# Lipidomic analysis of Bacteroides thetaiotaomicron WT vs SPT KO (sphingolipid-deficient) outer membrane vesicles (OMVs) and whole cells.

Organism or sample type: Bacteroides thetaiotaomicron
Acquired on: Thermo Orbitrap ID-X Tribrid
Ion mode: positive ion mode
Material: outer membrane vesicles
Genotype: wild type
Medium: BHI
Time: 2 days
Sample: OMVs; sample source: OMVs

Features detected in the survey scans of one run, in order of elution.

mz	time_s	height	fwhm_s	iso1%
477.325	432	5.4e4	15	-
498.346	433	2.6e5	14	-
463.309	433	8.3e4	14	33
887.637	433	5.5e4	12	77
907.643	433	3.2e5	3	73
505.308	433	1.8e5	4	36
349.347	433	1.5e5	3	25
484.379	433	1.4e5	3	33
955.679	433	9.4e4	2	78
653.441	433	8.9e4	3	44
711.495	433	6.7e4	3	44
935.674	433	5.8e4	3	62
806.664	433	1.3e5	3	60
854.700	433	1.2e5	2	68
367.336	434	1.2e5	3	32
755.471	434	1.8e5	3	44
772.498	434	1.7e5	4	45
299.258	434	8.6e4	5	-
793.418	434	6.8e4	4	34
541.447	434	5.2e4	5	-
495.441	434	2.5e5	4	39
777.453	434	6.6e4	3	45
958.455	435	5.3e4	6	51
842.580	436	1.8e5	3	64
828.498	436	1.5e5	7	49
1224.817	436	1.4e5	3	88
540.426	436	1.2e5	3	42
952.439	436	1.1e5	3	51
564.496	436	5.4e4	7	55
972.471	436	5.3e4	3	38
890.468	436	2.2e5	4	42
599.463	436	1.3e5	3	35
524.504	436	1.1e5	3	31
966.455	436	9.5e4	3	39
904.484	436	6.8e4	6	44
541.386	436	1.0e5	6	-
536.465	437	3.0e5	3	31
514.483	437	1.3e5	3	31
694.033	437	7.8e4	8	-
579.402	438	7.8e4	6	-
